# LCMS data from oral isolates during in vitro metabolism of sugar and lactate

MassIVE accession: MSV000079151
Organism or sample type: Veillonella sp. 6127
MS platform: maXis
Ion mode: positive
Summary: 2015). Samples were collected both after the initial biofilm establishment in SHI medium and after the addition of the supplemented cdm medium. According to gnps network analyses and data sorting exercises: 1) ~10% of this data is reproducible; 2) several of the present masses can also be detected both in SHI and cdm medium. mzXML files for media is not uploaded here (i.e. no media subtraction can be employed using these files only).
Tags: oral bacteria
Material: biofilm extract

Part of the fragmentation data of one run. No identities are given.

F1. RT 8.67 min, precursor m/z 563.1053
563.1074; 999 | 561.0696; 109 | 545.1983; 87 | 537.3547; 111 | 488.4912; 104 | 476.3307; 113 | 472.2781; 109 | 469.4883; 85 | 465.2203; 115 | 465.1301; 109 | 453.1430; 104 | 437.9199; 137 | 435.9023; 104 | 428.9331; 128 | 426.9405; 98 | 403.1509; 102 | 379.4615; 106 | 373.9879; 85 | 368.8675; 132 | 363.9000; 128 | 353.1754; 87 | 351.1623; 139 | 350.6963; 113 | 347.1571; 85 | 326.8316; 130 | 320.0669; 91 | 315.8651; 98 | 307.0389; 87 | 286.1147; 132 | 277.0115; 124 | 274.0515; 130 | 259.8558; 117 | 256.9637; 89 | 218.0177; 169 | 145.1019; 87 | 139.0718; 119

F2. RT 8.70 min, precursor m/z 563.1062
563.1033; 999 | 561.3245; 127 | 561.2114; 66 | 541.0054; 87 | 540.9036; 69 | 521.0745; 79 | 519.9258; 69 | 518.1846; 67 | 499.0694; 63 | 496.7911; 82 | 494.3456; 81 | 464.9541; 73 | 461.1982; 127 | 459.9126; 60 | 448.9163; 58 | 444.3528; 67 | 420.9658; 81 | 410.8556; 58 | 392.1539; 72 | 391.1535; 81 | 388.8464; 70 | 379.0932; 121 | 360.8795; 78 | 356.0686; 103 | 331.9425; 64 | 316.8420; 109 | 301.1771; 72 | 297.8739; 60 | 295.1977; 78 | 262.0419; 66 | 192.9580; 67 | 162.9498; 78 | 161.9580; 69 | 150.9712; 125 | 136.9279; 90 | 107.9640; 64

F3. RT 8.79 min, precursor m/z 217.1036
217.1030; 999 | 214.1327; 108 | 196.9679; 129 | 192.1047; 147 | 190.1210; 115 | 183.1178; 147 | 180.0070; 122 | 175.9897; 55 | 175.0116; 122 | 174.9905; 108 | 161.0955; 177 | 158.9204; 80 | 158.0785; 113 | 146.9030; 67 | 136.9302; 90 | 100.9894; 117

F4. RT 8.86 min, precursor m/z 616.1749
616.1711; 999 | 614.0248; 103 | 599.3338; 80 | 572.0837; 90 | 558.1547; 205 | 557.1583; 494 | 555.0754; 100 | 538.0237; 111 | 534.5118; 86 | 530.9656; 119 | 528.1490; 90 | 527.0930; 117 | 504.5216; 84 | 500.1458; 88 | 487.0889; 86 | 481.0899; 88 | 479.4282; 84 | 476.0266; 98 | 449.8782; 88 | 446.8651; 100 | 407.2611; 125 | 405.9649; 96 | 392.9070; 92 | 350.2491; 123 | 344.2301; 86 | 338.9298; 90 | 330.2223; 96 | 309.9436; 111 | 300.9181; 78 | 296.8649; 137 | 289.9308; 88 | 254.0909; 82 | 247.7891; 121 | 245.8690; 133 | 233.9343; 88 | 232.9308; 142

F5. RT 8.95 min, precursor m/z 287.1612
287.1611; 999 | 285.1223; 80 | 273.1395; 65 | 270.1840; 58 | 263.1028; 72 | 262.9286; 58 | 256.9796; 79 | 254.2844; 75 | 252.9406; 77 | 249.1503; 76 | 244.9118; 61 | 240.1055; 73 | 226.9315; 77 | 225.0855; 66 | 196.9595; 83 | 196.0918; 92 | 185.0936; 146 | 184.0757; 105 | 171.0756; 142 | 166.9371; 83 | 161.1409; 88 | 160.9893; 69 | 149.0941; 75 | 143.0860; 98 | 138.9469; 65 | 135.0804; 80 | 131.0924; 91 | 123.1168; 65 | 121.0125; 101 | 107.0827; 75

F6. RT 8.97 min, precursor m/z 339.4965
337.2099; 300 | 337.1770; 707 | 337.1514; 230 | 337.0996; 999 | 312.9395; 284 | 310.2555; 400 | 301.2219; 407 | 295.1836; 269 | 293.1322; 323 | 290.0600; 223 | 272.2161; 469 | 269.1317; 292 | 265.1276; 300 | 258.9710; 230 | 258.9396; 446 | 256.1443; 346 | 255.0625; 300 | 232.0205; 377 | 221.9494; 438 | 204.8406; 177 | 196.1726; 438 | 186.9238; 407 | 184.1695; 346 | 177.9303; 469 | 159.1161; 330 | 158.9304; 307 | 147.1202; 215 | 128.0027; 507 | 106.0801; 438

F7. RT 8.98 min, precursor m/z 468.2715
466.2916; 86 | 445.1166; 117 | 444.8480; 86 | 444.1598; 71 | 437.3244; 106 | 436.3677; 206 | 422.2203; 104 | 422.1794; 135 | 415.9826; 77 | 410.1379; 84 | 402.2163; 69 | 395.9861; 141 | 387.9404; 106 | 383.8159; 93 | 383.2157; 115 | 383.1884; 104 | 355.8095; 99 | 351.4345; 122 | 349.0508; 108 | 345.1871; 88 | 332.9476; 75 | 328.2524; 329 | 327.2523; 999 | 325.2791; 106 | 295.2863; 99 | 294.2646; 97 | 288.9527; 82 | 282.1226; 137 | 277.1373; 86 | 272.1603; 80 | 269.2591; 122 | 268.2679; 102 | 244.0569; 119 | 239.0730; 99 | 225.2229; 117 | 150.9786; 146

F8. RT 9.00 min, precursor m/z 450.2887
450.2896; 999 | 448.2041; 46 | 432.3031; 49 | 428.3069; 53 | 428.1687; 83 | 421.5133; 53 | 420.2379; 92 | 415.9746; 46 | 411.1342; 46 | 407.2274; 93 | 406.2295; 156 | 405.1627; 82 | 398.8865; 48 | 392.1909; 63 | 390.8466; 55 | 369.1351; 50 | 362.1659; 51 | 361.2473; 49 | 359.9548; 49 | 346.2419; 54 | 342.2523; 48 | 328.9579; 48 | 307.1366; 49 | 301.1641; 59 | 291.9103; 50 | 286.1046; 55 | 279.1887; 57 | 279.0025; 53 | 272.1768; 49 | 263.9883; 49 | 257.1071; 81 | 246.1469; 46 | 213.9639; 56 | 170.9727; 66 | 142.9356; 49 | 133.0273; 53

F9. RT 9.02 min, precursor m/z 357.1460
357.1452; 999 | 355.1875; 65 | 351.1246; 54 | 335.9797; 59 | 334.1800; 46 | 333.1839; 66 | 317.1859; 85 | 316.1978; 92 | 316.1624; 39 | 315.9572; 103 | 315.2854; 66 | 315.1829; 80 | 314.1838; 67 | 313.1933; 77 | 310.9327; 44 | 296.8823; 77 | 296.1729; 53 | 292.9144; 72 | 292.0872; 52 | 285.2032; 56 | 283.1165; 65 | 272.1638; 53 | 271.2059; 62 | 270.9765; 73 | 269.1450; 49 | 267.9676; 47 | 236.9669; 63 | 235.1261; 80 | 234.9644; 72 | 193.9297; 96 | 147.9567; 77 | 138.0083; 66

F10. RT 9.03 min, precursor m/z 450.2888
450.2896; 999 | 446.1818; 135 | 443.2336; 103 | 434.2621; 105 | 430.1335; 81 | 429.1838; 116 | 428.1789; 566 | 426.8173; 122 | 424.1699; 107 | 423.1704; 194 | 420.2308; 144 | 410.1602; 118 | 409.2438; 101 | 408.0892; 147 | 407.2304; 210 | 407.1588; 107 | 406.2345; 179 | 406.1697; 105 | 405.1583; 365 | 403.8427; 87 | 392.1515; 232 | 387.1530; 142 | 381.0878; 85 | 370.1416; 92 | 369.1392; 127 | 368.0310; 83 | 359.2365; 83 | 352.1290; 155 | 351.1409; 232 | 338.0293; 105 | 301.1721; 85 | 289.0713; 83 | 286.1451; 88 | 281.9590; 133 | 277.1772; 118 | 204.9319; 111

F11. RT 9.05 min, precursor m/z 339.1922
339.1928; 999 | 337.2650; 92 | 337.2321; 77 | 337.1753; 83 | 337.1056; 375 | 332.2147; 68 | 323.1936; 220 | 315.9077; 111 | 311.1433; 70 | 303.2497; 87 | 301.1703; 83 | 295.1839; 106 | 285.2267; 55 | 278.2153; 104 | 276.2569; 74 | 274.9485; 136 | 267.0172; 106 | 265.1375; 70 | 247.1315; 94 | 240.1052; 74 | 230.9457; 60 | 226.7968; 85 | 211.0945; 62 | 188.9184; 72 | 177.0422; 111 | 175.1407; 92 | 133.9356; 58

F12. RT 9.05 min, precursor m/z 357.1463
357.1465; 999 | 355.3144; 72 | 355.1732; 115 | 341.1614; 143 | 338.8861; 81 | 337.2650; 102 | 333.1966; 92 | 333.1258; 88 | 332.0768; 115 | 330.9065; 152 | 324.0314; 161 | 323.1350; 143 | 319.9637; 62 | 319.1953; 141 | 314.1923; 152 | 312.1446; 106 | 300.9183; 122 | 294.9582; 102 | 284.9982; 115 | 275.1465; 72 | 271.2124; 88 | 269.0732; 115 | 265.1310; 152 | 257.2415; 108 | 252.9566; 122 | 252.2702; 120 | 246.8250; 74 | 228.9810; 90 | 227.8531; 78 | 221.9348; 97 | 219.9439; 127 | 210.8690; 104 | 159.1112; 106 | 159.0108; 99 | 141.0125; 99 | 107.9723; 120

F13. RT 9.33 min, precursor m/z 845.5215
845.5191; 999 | 842.4957; 84 | 824.7003; 98 | 819.0690; 79 | 797.8828; 87 | 784.9998; 61 | 784.8564; 94 | 769.9945; 61 | 761.7660; 107 | 757.6683; 65 | 756.7921; 79 | 755.1559; 68 | 724.5880; 61 | 702.9587; 80 | 651.8074; 70 | 645.0418; 130 | 643.2083; 61 | 635.5190; 98 | 624.2557; 73 | 615.0707; 61 | 588.1270; 66 | 536.1650; 79 | 516.7540; 68 | 508.8761; 77 | 502.2756; 61 | 493.9783; 63 | 476.7303; 59 | 442.9862; 61 | 439.1617; 65 | 375.9533; 77 | 367.1303; 68 | 341.8967; 108 | 309.1908; 70 | 303.9708; 79 | 226.9465; 84 | 184.0751; 70

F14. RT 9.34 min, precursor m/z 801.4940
801.4987; 999 | 798.5463; 60 | 798.4169; 62 | 793.0051; 46 | 777.9398; 65 | 755.6592; 36 | 754.8169; 37 | 753.1010; 51 | 741.4856; 62 | 731.0686; 59 | 716.8036; 42 | 709.6973; 46 | 707.3558; 50 | 698.7228; 51 | 674.7382; 50 | 668.3173; 39 | 663.1617; 26 | 645.7598; 34 | 644.0060; 53 | 626.8042; 25 | 578.0877; 74 | 572.7932; 30 | 551.3027; 58 | 544.2274; 30 | 542.8168; 36 | 518.2526; 39 | 499.8076; 41 | 454.7966; 35 | 414.9806; 34 | 365.1158; 48 | 234.9765; 46 | 231.1120; 39 | 185.0755; 47 | 184.0778; 66 | 134.1037; 47 | 107.9640; 59

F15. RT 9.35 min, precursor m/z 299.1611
299.1604; 999 | 297.1325; 41 | 293.1220; 43 | 283.2067; 37 | 283.1565; 47 | 281.1874; 40 | 277.0479; 58 | 275.1662; 40 | 261.1302; 42 | 259.2827; 44 | 259.0639; 43 | 258.2779; 121 | 256.9700; 67 | 256.0680; 55 | 255.8292; 40 | 251.1081; 38 | 249.9111; 53 | 239.2392; 40 | 239.1561; 49 | 234.1413; 53 | 231.0636; 54 | 214.9112; 62 | 213.1304; 61 | 212.1569; 38 | 196.9567; 40 | 195.0759; 52 | 191.1405; 65 | 180.9080; 45 | 174.9510; 35 | 169.0989; 43 | 165.0857; 42 | 158.9229; 46 | 154.9414; 41 | 144.0848; 58 | 137.1329; 51 | 114.9173; 47

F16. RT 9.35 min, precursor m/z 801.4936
801.4950; 999 | 798.4901; 84 | 794.6873; 61 | 786.9974; 84 | 783.2333; 69 | 764.2509; 55 | 754.9044; 64 | 748.7435; 54 | 743.7798; 65 | 737.7186; 55 | 730.9718; 50 | 722.0029; 73 | 647.9313; 47 | 644.0465; 50 | 632.8427; 69 | 632.5023; 57 | 622.0228; 49 | 612.1030; 54 | 569.3832; 68 | 535.8333; 61 | 524.7107; 55 | 522.5880; 72 | 508.0145; 59 | 506.8758; 61 | 495.8600; 66 | 482.2999; 59 | 468.1523; 58 | 462.0747; 64 | 461.1853; 50 | 409.8759; 46 | 344.2375; 89 | 327.2238; 54 | 288.9189; 65 | 247.2378; 50 | 181.0794; 47 | 99.9817; 65

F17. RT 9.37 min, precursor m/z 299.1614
299.1617; 999 | 295.0847; 48 | 281.1895; 59 | 279.2320; 84 | 279.1311; 43 | 275.2588; 51 | 263.2354; 41 | 259.2752; 45 | 258.2802; 141 | 255.2694; 36 | 254.1799; 37 | 254.1545; 41 | 245.1488; 45 | 240.2409; 45 | 238.1110; 48 | 235.2024; 44 | 232.9326; 48 | 223.1342; 47 | 222.9529; 59 | 221.1290; 39 | 220.9308; 34 | 215.9220; 42 | 207.9315; 46 | 200.0327; 39 | 198.1344; 44 | 197.8936; 34 | 193.9934; 39 | 184.0698; 46 | 179.9884; 47 | 176.9363; 34 | 161.0956; 39 | 147.0817; 38 | 145.0995; 47 | 144.9102; 38 | 141.0456; 40 | 119.0850; 48

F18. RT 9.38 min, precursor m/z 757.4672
757.4657; 999 | 755.2658; 38 | 755.1729; 41 | 751.9386; 44 | 719.3912; 47 | 696.4524; 36 | 686.4465; 59 | 684.1229; 58 | 679.3993; 57 | 671.4340; 44 | 653.5009; 73 | 652.1279; 25 | 644.0115; 38 | 637.1008; 39 | 622.7404; 60 | 622.0552; 42 | 611.0501; 27 | 536.9859; 41 | 495.7850; 47 | 458.5097; 57 | 453.2618; 56 | 450.2880; 47 | 428.8055; 34 | 399.8531; 50 | 384.1710; 40 | 348.0515; 71 | 288.0165; 48 | 282.1161; 40 | 184.0721; 45 | 135.0029; 49

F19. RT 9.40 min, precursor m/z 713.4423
713.4456; 999 | 709.4438; 51 | 698.8442; 39 | 659.8043; 50 | 655.6394; 41 | 652.2397; 34 | 644.0317; 75 | 641.3727; 40 | 633.4240; 57 | 629.3233; 41 | 623.8285; 58 | 620.8546; 48 | 615.4463; 47 | 607.8124; 40 | 602.3196; 41 | 593.2593; 73 | 588.1562; 40 | 587.3553; 34 | 571.2086; 53 | 560.6743; 50 | 547.8691; 40 | 519.2274; 35 | 517.3109; 65 | 494.9168; 45 | 491.8665; 48 | 470.0190; 59 | 458.9914; 55 | 452.7789; 41 | 393.8822; 52 | 365.1236; 72 | 359.9436; 37 | 349.9067; 37 | 308.8971; 59 | 274.0746; 61 | 263.0062; 64 | 78.9392; 36

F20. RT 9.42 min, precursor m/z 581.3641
581.3657; 999 | 579.3469; 26 | 561.3198; 18 | 546.3420; 20 | 545.3032; 19 | 544.3157; 19 | 542.2792; 19 | 540.0199; 20 | 536.8104; 19 | 525.6913; 21 | 517.9446; 29 | 516.7903; 22 | 497.8203; 18 | 494.9741; 21 | 469.2511; 22 | 413.9961; 21 | 405.1794; 25 | 365.1375; 20 | 345.2389; 21 | 331.1634; 22 | 317.1680; 18 | 312.1937; 20 | 285.1896; 21 | 250.1377; 24 | 247.1064; 24 | 243.1207; 23 | 240.1451; 25 | 232.0933; 18 | 200.1077; 19 | 199.0908; 20 | 186.0922; 30 | 172.0856; 19 | 171.0585; 22 | 163.9625; 21 | 155.0702; 33 | 105.8568; 23

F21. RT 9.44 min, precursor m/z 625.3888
625.3923; 320 | 623.0310; 512 | 622.0291; 999 | 558.0132; 40 | 542.0153; 35 | 540.0048; 107 | 494.0225; 25 | 477.9883; 48 | 475.9919; 56 | 457.9812; 35 | 455.9805; 107 | 434.9725; 28 | 415.9615; 33 | 413.9716; 49 | 394.9867; 24 | 393.9642; 43 | 352.9444; 30 | 351.9576; 61 | 334.9333; 24 | 331.9506; 45 | 329.9562; 35 | 326.2129; 31 | 308.9388; 31 | 291.9420; 35 | 289.9478; 35 | 288.9323; 32 | 269.9320; 37 | 267.9348; 34 | 250.9198; 24 | 248.9118; 38 | 247.9284; 26 | 245.9376; 88 | 185.9483; 25 | 171.0585; 26 | 167.0112; 28 | 125.9917; 29

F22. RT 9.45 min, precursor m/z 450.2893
450.2897; 999 | 448.2551; 68 | 448.1954; 79 | 433.4126; 121 | 428.8257; 106 | 427.8825; 89 | 426.2129; 98 | 419.1628; 68 | 417.7338; 81 | 407.2289; 72 | 406.2255; 89 | 403.2227; 110 | 402.1803; 76 | 401.1911; 74 | 386.1510; 91 | 382.2072; 74 | 381.2818; 98 | 380.9282; 96 | 365.4467; 144 | 359.2564; 85 | 349.1251; 70 | 345.2388; 81 | 342.2500; 110 | 333.8815; 66 | 317.9375; 98 | 299.8694; 119 | 283.9641; 77 | 281.2007; 91 | 274.9285; 91 | 244.1307; 83 | 224.0714; 104 | 218.9148; 76 | 201.1657; 91 | 191.1459; 142 | 173.0424; 96 | 133.0984; 100

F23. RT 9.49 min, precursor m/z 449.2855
449.2873; 999 | 444.0091; 127 | 436.0354; 120 | 427.2820; 96 | 426.8090; 153 | 426.3322; 113 | 426.2171; 206 | 421.2478; 115 | 419.1831; 115 | 409.2478; 96 | 403.9546; 96 | 403.0911; 153 | 401.1674; 105 | 384.1632; 113 | 375.2130; 122 | 371.9395; 122 | 365.1464; 91 | 362.0346; 158 | 341.2422; 117 | 337.1553; 125 | 320.1382; 144 | 302.9897; 117 | 302.8789; 110 | 302.2177; 151 | 270.9109; 89 | 269.1384; 108 | 243.1182; 115 | 239.8338; 163 | 225.1424; 113 | 215.9159; 105 | 215.0891; 129 | 212.0961; 132 | 145.1043; 139 | 135.0134; 134 | 127.1104; 113 | 111.0421; 177

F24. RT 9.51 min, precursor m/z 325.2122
325.2122; 999 | 323.2580; 66 | 323.1992; 48 | 312.1516; 55 | 310.1331; 77 | 310.1016; 53 | 308.3203; 66 | 307.1960; 57 | 305.0997; 60 | 291.2070; 48 | 285.2913; 101 | 285.1830; 43 | 285.1091; 56 | 277.2170; 70 | 276.9983; 74 | 272.8636; 51 | 268.2724; 55 | 267.0854; 51 | 262.9417; 62 | 258.0081; 76 | 251.0231; 48 | 246.1813; 66 | 243.8760; 56 | 234.9278; 80 | 233.1497; 77 | 227.0966; 63 | 201.9061; 81 | 199.0403; 81 | 196.0947; 98 | 194.9732; 56 | 174.9116; 75 | 172.9614; 74 | 149.9850; 67 | 143.9654; 72 | 136.9303; 70 | 107.0808; 68

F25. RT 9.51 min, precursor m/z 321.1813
321.1808; 999 | 319.2254; 244 | 305.1866; 89 | 302.9829; 96 | 301.9272; 133 | 301.2170; 118 | 297.9772; 76 | 288.2395; 96 | 285.2200; 83 | 279.2386; 137 | 275.2390; 98 | 274.8858; 113 | 273.9890; 128 | 267.9415; 120 | 266.9294; 78 | 258.9104; 124 | 257.2255; 115 | 254.0403; 120 | 238.9655; 104 | 218.1942; 104 | 216.9964; 141 | 216.1850; 115 | 210.9528; 74 | 205.1599; 96 | 204.9291; 78 | 194.8843; 87 | 191.0168; 133 | 189.0853; 96 | 187.1413; 87 | 178.9859; 183 | 177.1190; 94 | 175.1065; 91 | 156.9770; 85 | 149.1356; 126 | 136.0026; 161 | 131.0857; 133

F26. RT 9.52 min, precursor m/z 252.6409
239.0763; 163 | 228.9870; 150 | 228.1205; 200 | 216.1909; 160 | 213.9262; 126 | 212.9423; 214 | 210.9600; 143 | 209.1299; 136 | 209.1069; 204 | 206.9111; 214 | 204.9433; 153 | 192.1793; 156 | 191.1775; 204 | 190.9583; 194 | 189.0880; 214 | 183.9186; 126 | 172.9535; 380 | 172.8829; 156 | 170.9155; 92 | 166.9449; 166 | 162.9550; 136 | 161.9606; 217 | 156.9521; 150 | 154.9431; 401 | 149.1332; 146 | 137.0934; 207 | 136.9305; 999 | 133.0962; 170 | 121.1002; 200 | 118.9207; 554 | 110.9729; 187 | 102.9388; 200

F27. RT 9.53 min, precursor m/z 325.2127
325.2135; 999 | 323.1981; 89 | 314.0326; 60 | 309.1664; 53 | 302.9239; 79 | 302.1623; 63 | 299.8489; 61 | 298.9260; 49 | 293.7084; 57 | 293.1595; 47 | 292.9381; 82 | 285.7983; 76 | 285.2804; 72 | 281.1775; 73 | 280.9336; 81 | 278.9393; 79 | 277.8833; 60 | 270.0631; 40 | 267.2317; 75 | 267.1779; 142 | 266.7439; 113 | 263.1772; 47 | 262.9351; 66 | 261.2404; 95 | 248.2402; 67 | 245.2204; 69 | 233.9435; 84 | 230.9547; 102 | 210.0053; 63 | 208.0606; 92 | 201.0497; 57 | 188.9265; 50 | 177.1587; 40 | 172.9689; 75 | 138.9474; 64 | 97.0643; 69

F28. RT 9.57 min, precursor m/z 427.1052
427.1043; 999 | 407.8075; 118 | 404.1504; 86 | 402.1045; 87 | 401.4024; 107 | 399.1217; 95 | 389.1879; 93 | 385.2755; 100 | 385.1778; 78 | 382.1178; 82 | 369.4180; 80 | 369.1770; 89 | 365.1310; 123 | 362.1253; 146 | 346.0973; 87 | 341.2457; 75 | 327.0150; 77 | 315.9322; 125 | 302.1726; 150 | 294.0666; 112 | 276.9948; 86 | 267.1015; 118 | 251.1333; 87 | 237.0464; 78 | 233.0311; 112 | 228.9718; 130 | 210.1874; 73 | 197.0120; 89 | 193.1571; 89 | 182.9885; 82 | 178.9991; 225 | 163.0790; 112 | 160.9890; 285 | 149.0431; 103 | 136.0745; 105 | 105.0305; 282

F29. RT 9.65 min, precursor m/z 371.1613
371.1615; 999 | 365.1346; 103 | 359.2525; 90 | 352.3171; 96 | 349.0097; 101 | 348.2182; 90 | 338.9956; 90 | 337.2975; 96 | 336.2997; 137 | 335.9684; 85 | 335.3266; 85 | 331.9568; 103 | 329.7052; 98 | 329.2067; 87 | 316.7462; 96 | 314.2010; 83 | 313.1824; 104 | 292.8425; 98 | 289.9514; 85 | 281.2707; 100 | 273.2480; 95 | 254.9226; 85 | 247.9398; 91 | 236.8502; 93 | 232.9945; 98 | 225.0466; 95 | 215.9800; 101 | 210.8687; 91 | 209.0865; 116 | 189.9755; 100 | 188.0219; 111 | 175.1458; 100 | 163.0793; 90 | 148.1164; 122

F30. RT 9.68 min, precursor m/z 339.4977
337.1024; 88 | 336.1325; 55 | 329.1236; 123 | 319.1781; 108 | 313.9259; 84 | 299.1598; 110 | 297.3484; 55 | 294.0664; 119 | 294.0152; 86 | 293.9163; 125 | 292.9072; 97 | 292.2876; 145 | 276.7596; 57 | 273.0703; 81 | 271.1269; 191 | 258.9357; 81 | 257.0975; 139 | 237.8712; 103 | 233.2133; 134 | 233.0765; 121 | 218.8676; 86 | 206.9738; 108 | 186.9238; 70 | 179.0017; 128 | 163.0744; 999 | 145.0634; 81 | 144.9939; 121 | 129.0679; 81 | 105.0316; 244
